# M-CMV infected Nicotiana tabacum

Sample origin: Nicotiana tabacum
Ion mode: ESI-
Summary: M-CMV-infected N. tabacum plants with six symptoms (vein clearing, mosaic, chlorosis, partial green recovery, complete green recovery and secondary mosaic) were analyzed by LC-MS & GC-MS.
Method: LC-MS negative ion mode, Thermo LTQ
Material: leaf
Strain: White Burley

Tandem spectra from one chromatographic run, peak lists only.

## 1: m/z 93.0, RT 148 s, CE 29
strong (>30%): 92.8
medium (5-30%): 92.0

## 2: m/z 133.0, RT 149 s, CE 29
strong (>30%): 132.9
medium (5-30%): 114.9

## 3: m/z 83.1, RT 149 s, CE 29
strong (>30%): 82.7

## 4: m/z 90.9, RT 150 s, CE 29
strong (>30%): 90.7
weak (<5%): 88.9

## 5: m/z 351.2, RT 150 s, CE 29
strong (>30%): 249.1
medium (5-30%): 112.8 175.0 231.0 250.1 333.1
weak (<5%): 267.0 334.1

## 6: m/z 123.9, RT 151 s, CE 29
strong (>30%): 61.7 79.6 123.8
medium (5-30%): 104.9

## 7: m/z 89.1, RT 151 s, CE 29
strong (>30%): 88.8
weak (<5%): 75.9

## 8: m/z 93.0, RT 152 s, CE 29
strong (>30%): 92.8
weak (<5%): 73.9 91.0

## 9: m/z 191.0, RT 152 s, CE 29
strong (>30%): 175.9
medium (5-30%): 177.0 191.0

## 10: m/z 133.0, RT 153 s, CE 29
strong (>30%): 132.8
medium (5-30%): 114.8
weak (<5%): 88.9

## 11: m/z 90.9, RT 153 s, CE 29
strong (>30%): 90.9
medium (5-30%): 90.0

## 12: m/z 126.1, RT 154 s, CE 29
strong (>30%): 125.8
medium (5-30%): 124.8

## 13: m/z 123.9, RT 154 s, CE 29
strong (>30%): 61.8 79.9 123.9
medium (5-30%): 79.2 104.9
weak (<5%): 91.8 104.0

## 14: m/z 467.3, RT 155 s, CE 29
strong (>30%): 240.9 409.1
medium (5-30%): 242.0 410.2
weak (<5%): 257.0

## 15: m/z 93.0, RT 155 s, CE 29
strong (>30%): 92.7
medium (5-30%): 91.7

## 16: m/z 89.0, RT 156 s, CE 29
strong (>30%): 88.8
medium (5-30%): 88.0

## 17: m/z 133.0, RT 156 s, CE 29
strong (>30%): 132.9
medium (5-30%): 114.8
weak (<5%): 100.9 118.9

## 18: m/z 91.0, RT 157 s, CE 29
strong (>30%): 90.9
weak (<5%): 59.9 74.9

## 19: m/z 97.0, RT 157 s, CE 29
strong (>30%): 96.6
weak (<5%): 52.7

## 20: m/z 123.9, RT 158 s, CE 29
strong (>30%): 61.8 79.7 123.9
medium (5-30%): 78.9 104.8
weak (<5%): 105.9

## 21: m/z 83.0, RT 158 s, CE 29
strong (>30%): 82.8

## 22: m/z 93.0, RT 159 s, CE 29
strong (>30%): 92.8
weak (<5%): 60.0

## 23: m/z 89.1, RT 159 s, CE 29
strong (>30%): 88.8
medium (5-30%): 87.9

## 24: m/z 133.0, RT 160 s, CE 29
strong (>30%): 132.9
medium (5-30%): 114.8
weak (<5%): 119.0

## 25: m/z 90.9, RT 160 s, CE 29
strong (>30%): 90.8
weak (<5%): 77.0

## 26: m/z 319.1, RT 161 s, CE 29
strong (>30%): 137.9 181.9 184.0
medium (5-30%): 183.1 257.1 274.9 301.1
weak (<5%): 123.0 247.2

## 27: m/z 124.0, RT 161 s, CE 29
strong (>30%): 61.6 79.6 123.9
medium (5-30%): 104.9
weak (<5%): 103.9

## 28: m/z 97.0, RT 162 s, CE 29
strong (>30%): 96.7
weak (<5%): 52.8

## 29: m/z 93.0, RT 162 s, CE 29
strong (>30%): 92.8
medium (5-30%): 91.9

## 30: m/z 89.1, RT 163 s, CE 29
strong (>30%): 88.7
medium (5-30%): 87.9

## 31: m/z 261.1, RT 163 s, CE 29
strong (>30%): 124.9 187.0
medium (5-30%): 168.9 187.9
weak (<5%): 125.9

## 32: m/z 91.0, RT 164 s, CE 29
strong (>30%): 90.6
weak (<5%): 73.0

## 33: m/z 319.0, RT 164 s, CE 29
strong (>30%): 137.9 181.9 184.0
medium (5-30%): 183.0 257.0 275.1 300.9
weak (<5%): 122.8 139.9 157.0 247.2

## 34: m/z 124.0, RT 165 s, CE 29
strong (>30%): 61.7 79.8 123.8
medium (5-30%): 79.1 104.8
weak (<5%): 91.7 92.9 103.7 105.8

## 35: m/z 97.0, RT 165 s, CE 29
strong (>30%): 96.7
weak (<5%): 52.7

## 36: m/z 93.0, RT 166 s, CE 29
strong (>30%): 92.7
weak (<5%): 60.9 73.9

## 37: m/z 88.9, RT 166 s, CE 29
strong (>30%): 88.8
medium (5-30%): 87.8

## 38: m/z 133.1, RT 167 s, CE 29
strong (>30%): 132.9
medium (5-30%): 114.9

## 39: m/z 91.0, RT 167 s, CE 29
strong (>30%): 90.9
medium (5-30%): 89.9

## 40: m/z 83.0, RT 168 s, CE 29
strong (>30%): 82.7
weak (<5%): 81.9
